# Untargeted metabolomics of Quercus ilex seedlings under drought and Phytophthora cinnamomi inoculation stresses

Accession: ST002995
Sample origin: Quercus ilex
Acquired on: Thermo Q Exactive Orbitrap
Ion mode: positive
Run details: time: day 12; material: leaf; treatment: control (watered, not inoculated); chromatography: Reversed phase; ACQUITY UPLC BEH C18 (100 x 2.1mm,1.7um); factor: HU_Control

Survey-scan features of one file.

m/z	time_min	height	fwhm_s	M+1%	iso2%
389.1775	4.54	2.7e6	6	18	-
408.1282	4.54	2.0e6	2	-	-
271.1162	4.54	1.4e6	4	15	-
293.0991	4.54	1.3e6	3	14	-
471.2064	4.55	4.0e6	3	19	5
373.1827	4.55	1.6e6	3	15	-
121.1009	4.56	1.6e6	3	-	-
397.1462	4.56	1.4e6	3	20	-
392.1908	4.56	1.3e6	3	19	-
521.1831	4.56	3.1e6	3	25	-
207.0987	4.56	1.5e6	3	-	-
563.1539	4.56	1.2e6	3	35	-
545.1828	4.58	2.7e6	2	25	-
153.1271	4.58	2.4e6	5	12	-
362.2407	4.58	2.2e6	2	18	-
340.2589	4.58	1.6e6	2	19	-
449.1621	4.59	2.2e6	4	20	21
469.1672	4.59	7.1e6	3	22	4
219.1012	4.59	6.6e6	3	13	-
731.1595	4.59	1.7e6	3	45	12
285.1328	4.59	1.3e6	3	13	-
549.1933	4.60	3.8e6	3	27	6
427.1564	4.60	3.6e6	3	17	-
346.1490	4.60	2.0e6	2	-	-
195.1015	4.60	1.6e6	3	12	-
351.1044	4.60	1.3e6	3	14	-
371.1669	4.60	4.8e6	3	17	-
523.1987	4.60	3.5e6	3	21	-
187.1325	4.60	3.1e6	3	12	-
171.1012	4.60	2.9e6	3	10	-
203.1274	4.60	1.8e6	3	9	-
153.0907	4.60	1.7e6	3	-	-
769.0871	4.61	4.2e6	3	71	-
402.1650	4.61	1.5e6	4	21	-
164.9841	4.62	3.2e6	94	-	-
302.1957	4.63	7.7e6	2	16	-
165.0907	4.63	6.5e6	3	10	-
137.0594	4.63	5.6e6	3	8	-
183.1012	4.63	2.4e6	3	11	-
274.1644	4.63	2.1e6	3	13	-
133.0645	4.63	1.8e6	3	12	-
123.0438	4.63	3.3e6	3	6	-
132.9580	4.63	2.1e6	93	-	-
289.0814	4.63	1.9e6	3	16	-
181.0856	4.63	1.3e6	4	-	-
169.1219	4.64	3.6e6	5	11	-
133.1009	4.64	3.2e6	3	11	-
204.1591	4.64	1.9e6	3	10	-
173.9845	4.64	1.3e6	125	-	-
151.1115	4.64	6.2e6	3	10	-
213.1118	4.64	3.5e6	3	12	-
387.1619	4.64	2.3e6	4	18	-
215.1248	4.64	1.4e6	3	-	-
258.1695	4.64	1.3e6	3	-	-
173.0284	4.65	6.4e6	29	-	-
407.2621	4.65	1.4e6	3	23	-
467.1516	4.65	1.2e7	3	21	4
126.0911	4.65	4.4e6	3	8	-
445.1695	4.65	1.7e6	3	20	-
505.1880	4.65	1.7e6	3	24	-
309.0963	4.65	1.4e6	3	-	-
227.1248	4.66	5.2e6	3	11	-
432.2583	4.67	1.2e7	3	22	4
363.1431	4.67	3.4e6	3	22	-
503.2089	4.67	2.8e6	3	27	-
565.1882	4.67	2.7e6	3	34	-
362.1227	4.67	1.9e6	3	19	-
367.2696	4.67	1.5e6	3	22	-
135.1165	4.67	9.3e6	3	11	-
161.1321	4.67	8.6e6	2	13	-
163.1114	4.67	7.1e6	3	14	-
369.1901	4.67	6.9e6	3	22	-
119.0853	4.67	5.0e6	3	9	-
795.3760	4.67	4.7e6	2	43	11
123.0801	4.67	4.4e6	3	9	-
163.0750	4.67	3.9e6	4	-	-
95.0853	4.67	3.6e6	3	8	-
393.2087	4.67	3.4e6	3	17	-
179.1426	4.67	3.1e6	3	11	-
165.1271	4.67	2.8e6	3	11	-
113.0594	4.67	2.8e6	3	-	-
388.2532	4.67	2.7e6	2	14	-
131.0489	4.67	2.5e6	3	10	-
394.2306	4.67	2.3e6	2	19	-
371.2268	4.67	1.5e6	2	15	-
105.0696	4.67	1.3e6	8	-	-
425.1563	4.67	1.3e6	5	-	-
121.1009	4.68	4.1e6	4	9	-
107.0853	4.68	3.9e6	3	8	-
273.1327	4.68	2.0e6	3	15	-
167.1063	4.69	1.0e7	3	11	-
248.1851	4.69	4.2e6	3	14	-
227.1636	4.69	2.3e6	3	15	-
295.1147	4.69	1.9e6	3	15	-
125.0958	4.69	1.8e6	3	-	-
197.0806	4.69	1.7e6	3	-	-
139.1114	4.69	1.5e6	4	-	-
155.1063	4.69	1.5e6	3	-	-
195.0985	4.69	1.3e6	3	-	-
402.1652	4.70	6.8e6	4	20	-
377.1448	4.70	3.3e6	3	25	10
378.2356	4.70	1.4e6	4	-	-
209.1532	4.71	9.2e6	3	15	-
231.0647	4.71	6.2e6	3	15	-
265.1429	4.71	4.3e6	3	19	-
373.1463	4.71	3.0e6	3	16	-
549.1933	4.71	2.6e6	4	26	-
165.0543	4.71	7.9e6	3	9	-
147.0437	4.71	5.2e6	5	8	-
213.0773	4.71	3.4e6	3	23	-
213.1117	4.71	2.8e6	3	15	-
466.2273	4.71	2.4e6	3	22	-
356.2536	4.71	1.9e6	4	22	-
410.2617	4.71	1.6e6	4	-	-
191.1426	4.71	1.3e6	5	-	-
221.1532	4.72	1.3e7	2	14	-
404.2271	4.72	7.8e6	2	22	-
633.1074	4.72	6.9e6	3	33	9
123.1165	4.72	6.7e6	3	10	-
307.1382	4.72	5.8e6	2	17	-
239.1636	4.72	5.2e6	3	14	-
147.1165	4.72	3.9e6	3	12	-
145.1009	4.72	2.7e6	3	13	-
289.1277	4.72	2.1e6	3	-	-
171.1164	4.72	2.0e6	2	-	-
406.1741	4.72	1.8e6	4	39	-
440.1119	4.72	1.5e6	4	29	-
205.0829	4.72	1.3e6	2	-	-
463.1776	4.72	1.1e7	3	18	5
329.1200	4.72	7.7e6	3	14	-
449.1620	4.72	6.6e6	2	20	-
465.0652	4.72	3.9e6	3	22	-
153.1270	4.72	3.2e6	3	13	-
425.1410	4.72	2.9e6	3	23	-
211.1298	4.72	2.3e6	3	-	-
273.0752	4.72	1.7e6	3	15	-
443.0964	4.72	1.6e6	3	30	-
203.1274	4.72	1.5e6	2	-	-
487.0474	4.73	1.3e6	4	25	-
390.1151	4.74	3.9e6	3	19	-
385.1597	4.74	2.6e6	3	17	-
206.0808	4.74	2.6e6	3	13	-
223.0962	4.74	2.0e6	3	12	-
137.0594	4.74	1.6e6	4	-	-
507.2402	4.75	3.8e6	3	25	-
263.0885	4.75	2.1e6	3	14	-
241.1066	4.75	1.4e6	3	-	-
467.1515	4.75	5.0e6	3	21	-
371.1669	4.75	2.9e6	5	17	-
507.2041	4.75	1.5e6	4	22	-
163.0386	4.76	2.5e6	3	10	-
475.2141	4.76	1.5e6	3	19	-
325.0888	4.76	3.8e6	2	14	-
519.1464	4.76	1.7e6	2	25	-
401.1587	4.77	2.9e6	3	-	-
409.1098	4.77	2.2e6	2	22	-
475.1202	4.77	1.7e6	2	23	-
303.1069	4.77	1.3e6	3	-	-
419.1690	4.77	1.3e6	2	24	-
320.1334	4.77	1.3e6	3	-	-
283.0808	4.77	1.2e6	3	14	-
315.0705	4.78	2.5e6	3	14	-
407.1441	4.78	2.3e6	3	18	-
381.1149	4.78	1.5e6	3	16	-
395.0942	4.79	9.5e6	3	17	3
197.0806	4.79	9.3e6	3	11	-
179.0699	4.79	6.5e6	3	12	-
105.0333	4.79	6.3e6	3	9	-
390.1387	4.79	3.9e6	3	17	-
129.0543	4.79	3.7e6	4	-	-
373.1123	4.79	2.4e6	3	21	-
355.1017	4.79	2.1e6	3	20	-
516.2641	4.79	1.5e6	2	21	-
334.2218	4.79	1.4e6	3	-	-
145.0856	4.79	1.3e6	3	-	-
317.1378	4.79	8.4e6	3	20	-
488.2329	4.79	7.5e6	3	24	5
471.2064	4.79	7.3e6	3	23	4
453.1958	4.79	3.5e6	3	23	-
255.0802	4.79	2.6e6	3	19	-
239.0884	4.79	2.0e6	3	-	-
501.1722	4.79	1.9e6	3	25	-
335.1330	4.79	1.6e6	3	17	-
417.1723	4.80	8.7e6	4	17	2
412.2169	4.80	6.7e6	3	17	-
309.1175	4.80	1.5e6	4	16	-
181.0858	4.80	1.3e6	4	-	-
443.0964	4.80	7.0e6	3	27	4
123.0437	4.80	2.2e6	3	-	-
273.0752	4.80	1.7e6	3	16	-
465.0788	4.80	1.3e6	3	29	-
151.1114	4.81	7.4e6	3	13	-
175.1477	4.81	2.0e6	3	14	-
195.1015	4.81	1.5e6	3	-	-
232.1902	4.81	1.5e6	3	13	-
204.1591	4.81	1.4e6	3	-	-
303.0130	4.81	5.3e6	3	15	-
169.1219	4.81	4.7e6	3	11	-
123.1165	4.81	4.6e6	3	9	-
133.1009	4.81	3.4e6	4	10	-
223.0935	4.81	2.2e6	3	10	12
615.2060	4.81	1.4e6	2	29	-
404.2271	4.82	2.0e6	3	19	-
184.0964	4.82	1.8e6	3	-	-
233.0779	4.82	1.3e6	3	-	-
193.1584	4.82	1.8e6	4	15	-
498.3639	4.83	3.3e6	3	26	-
422.1073	4.83	2.7e6	3	21	-
467.1515	4.83	2.5e6	3	21	-
149.0958	4.84	6.7e6	3	11	-
431.0964	4.84	8.2e6	3	23	4
252.0861	4.84	2.4e6	3	13	-
161.1321	4.85	9.8e6	2	12	-
135.1165	4.85	7.7e6	5	10	-
123.0801	4.85	6.5e6	3	9	-
432.2583	4.85	5.3e6	3	20	-
227.1273	4.85	5.0e6	3	14	-
101.0595	4.85	5.0e6	3	6	6
153.0907	4.85	4.7e6	3	9	-
249.1092	4.85	4.3e6	3	14	-
147.1165	4.85	4.1e6	3	14	-
109.0646	4.85	3.0e6	3	8	-
119.0853	4.85	3.0e6	3	11	-
105.0696	4.85	2.8e6	3	11	-
213.0773	4.85	2.5e6	3	24	-
135.0801	4.85	2.3e6	3	-	-
795.3760	4.85	2.3e6	2	39	17
151.0750	4.85	1.8e6	3	-	-
229.0904	4.85	1.7e6	2	21	-
222.0826	4.85	1.7e6	3	20	-
497.1619	4.85	1.4e6	3	25	-
411.1983	4.86	2.5e6	3	23	-
406.1749	4.86	1.6e6	3	29	-
209.1532	4.86	3.6e6	3	-	-
463.1776	4.87	1.1e7	3	19	3
429.2086	4.87	2.5e6	3	20	-
394.2306	4.87	1.5e6	3	18	-
405.1722	4.87	5.2e6	3	-	-
193.0857	4.87	4.7e6	7	15	-
579.2036	4.87	4.4e6	4	29	6
404.1543	4.87	3.6e6	3	21	-
369.1172	4.87	2.0e6	3	21	-
409.1097	4.88	4.8e6	2	18	-
129.0543	4.88	4.3e6	3	-	-
211.0961	4.88	2.2e6	4	10	-
228.0643	4.88	2.6e6	2	16	-
309.1174	4.88	2.5e6	3	12	-
593.1641	4.88	2.4e6	2	34	-
411.1619	4.88	1.3e6	4	21	-
434.2012	4.89	1.1e7	3	21	4
371.1669	4.89	4.3e6	4	18	-
167.0699	4.89	3.4e6	6	10	-
492.1830	4.89	3.0e6	2	-	-
473.1983	4.89	2.2e6	4	23	-
447.1827	4.89	1.3e6	3	19	-
184.0964	4.89	3.9e6	3	12	-
211.1299	4.90	3.4e6	4	11	-
391.1379	4.90	3.4e6	3	23	-
153.1270	4.90	1.5e6	7	-	-
413.1198	4.90	2.9e6	3	21	-
217.1069	4.90	1.3e6	3	-	-
477.1721	4.91	1.4e6	2	25	-
609.2143	4.91	1.3e6	2	37	-
249.1117	4.92	8.4e6	2	16	-
165.0907	4.92	4.8e6	3	11	-
292.2302	4.92	3.0e6	2	29	-
605.2193	4.92	1.8e6	3	31	-
583.4529	4.92	1.6e6	3	38	-
419.1515	4.93	9.0e6	3	17	14
413.2137	4.93	3.6e6	2	21	-
305.0650	4.93	3.2e6	3	17	-
227.1636	4.93	1.7e6	4	16	-
175.1477	4.93	1.6e6	3	17	-
149.0958	4.93	8.2e6	3	11	-
107.0489	4.93	4.6e6	3	8	-
189.0881	4.93	3.7e6	3	10	-
193.1584	4.93	3.6e6	3	15	-
303.1334	4.93	2.1e6	3	20	-
437.2348	4.93	2.0e6	3	18	-
432.2794	4.93	1.6e6	3	-	-
225.1091	4.93	1.4e6	5	-	-
209.1532	4.94	3.1e6	3	13	-
437.1409	4.94	2.4e6	3	-	-
239.0900	4.94	2.4e6	5	14	-
195.1013	4.94	2.3e6	3	12	-
441.1359	4.94	1.9e6	2	21	-
319.1170	4.94	1.8e6	2	19	-
307.1146	4.94	1.4e6	2	17	-
403.1355	4.94	1.5e6	2	21	-
267.1561	4.94	1.3e6	3	-	-
147.0437	4.95	3.4e6	4	11	-
165.0543	4.95	2.6e6	3	10	-
179.0699	4.95	2.4e6	4	10	-
311.1935	4.95	1.9e6	3	14	-
257.1854	4.95	1.5e6	3	18	-
475.1202	4.95	1.3e6	3	21	-
365.1336	4.96	7.2e6	3	17	3
114.0911	4.96	5.1e6	3	6	-
443.0964	4.96	2.9e6	3	26	-
471.3532	4.96	1.7e6	3	28	-
93.0697	4.96	1.5e6	4	-	-
167.1064	4.97	1.1e7	3	10	-
121.1009	4.97	5.5e6	3	10	-
359.1693	4.97	4.2e6	3	26	-
526.2485	4.97	3.3e6	3	28	-
499.1436	4.97	2.5e6	2	22	-
260.2328	4.97	1.9e6	3	17	-
181.1219	4.97	1.9e6	4	10	-
181.0859	4.97	1.6e6	3	-	-
311.1483	4.97	1.5e6	4	20	-
105.0697	4.97	1.4e6	4	-	-
139.1115	4.97	1.3e6	5	-	-
123.1166	4.98	1.1e7	3	10	-
133.1009	4.98	9.5e6	3	10	-
428.1755	4.98	3.3e6	2	16	-
145.0856	4.98	2.0e6	3	-	-
395.1305	4.98	2.0e6	3	18	-
250.2008	4.98	1.8e6	3	13	-
335.1331	4.98	1.8e6	3	16	-
271.0848	4.98	1.8e6	3	-	-
127.1115	4.98	1.8e6	3	-	-
197.1170	4.99	1.1e7	3	12	-
219.0994	4.99	2.7e6	3	11	-
515.1864	4.99	1.7e6	3	22	-
359.0753	5.00	2.6e6	3	20	-
257.1015	5.00	8.8e6	8	12	-
210.1097	5.00	6.7e6	3	10	-
170.1172	5.00	4.0e6	3	10	-
188.1277	5.00	2.5e6	3	9	-
141.0907	5.00	1.4e6	5	-	-
225.1093	5.01	9.9e6	3	10	-
185.1169	5.01	8.2e6	3	12	-
425.1409	5.01	7.2e6	3	20	-
297.0940	5.01	5.9e6	11	13	-
437.1409	5.01	3.4e6	3	21	-
292.1385	5.01	2.4e6	10	12	-
194.1147	5.03	5.9e6	4	11	-
172.1328	5.03	8.0e6	5	11	-
211.0961	5.04	3.0e6	3	12	-
477.1933	5.04	1.6e6	3	24	-
226.1409	5.04	4.8e6	4	11	-
195.0649	5.04	3.4e6	3	11	-
273.0752	5.04	3.2e6	3	16	-
209.0803	5.04	2.4e6	5	12	-
177.0542	5.04	2.0e6	3	11	-
417.1512	5.04	1.5e6	4	23	-
563.2088	5.04	1.5e6	3	28	-
289.0701	5.04	1.4e6	3	17	-
249.1116	5.05	8.8e6	3	14	-
409.1824	5.05	5.1e6	3	22	-
211.1299	5.05	4.3e6	4	12	-
443.1667	5.05	2.1e6	3	28	-
557.1831	5.05	1.9e6	2	25	-
267.1221	5.05	1.8e6	3	19	-
481.0967	5.06	9.6e6	3	23	4
371.1668	5.06	4.0e6	3	16	-
105.0696	5.06	3.0e6	1	-	-
113.0594	5.06	1.1e7	1	13	-
191.1426	5.06	4.5e6	3	13	-
136.1199	5.06	4.0e6	1	-	-
503.0786	5.06	3.2e6	6	23	-
319.0441	5.06	2.3e6	5	17	-
267.1672	5.06	1.4e6	3	-	-
287.1484	5.07	5.4e6	3	17	-
85.0645	5.07	4.8e6	1	-	-
223.1325	5.07	2.1e6	3	-	-
579.2037	5.07	1.9e6	3	-	-
426.2226	5.07	1.7e6	3	-	-
406.2428	5.07	1.5e6	2	-	-
227.0914	5.07	1.3e6	6	-	-
121.1009	5.07	9.2e6	2	11	-
107.0852	5.07	9.0e6	2	11	-
165.0906	5.07	6.0e6	3	11	-
151.0750	5.07	5.7e6	3	10	-
411.1982	5.07	3.3e6	3	20	-
505.1306	5.07	3.2e6	3	31	-
263.1039	5.07	3.1e6	3	13	-
324.0649	5.07	2.2e6	3	-	-
133.0645	5.07	1.5e6	3	-	-
214.0933	5.07	1.4e6	2	-	-
293.1227	5.07	1.4e6	3	-	-
147.1165	5.08	1.1e7	3	13	-
471.2707	5.08	9.7e6	3	28	6
309.1004	5.08	7.8e6	3	15	-
151.1478	5.08	5.9e6	3	14	-
105.0696	5.08	5.8e6	2	8	-
169.0491	5.08	4.8e6	4	12	-
123.1165	5.08	4.4e6	3	11	-
356.1918	5.08	3.8e6	2	48	-
515.1881	5.08	3.4e6	3	25	-
326.1631	5.08	3.4e6	2	45	-
133.1009	5.08	3.2e6	3	12	-
193.0856	5.08	3.2e6	6	13	-
209.1527	5.08	3.1e6	3	15	-
356.0910	5.08	2.8e6	3	18	-
182.1172	5.08	2.6e6	3	-	-
341.1266	5.08	2.3e6	3	-	-
249.0429	5.08	2.2e6	3	-	-
468.2625	5.08	2.2e6	2	71	-
131.0852	5.08	1.7e6	3	-	-
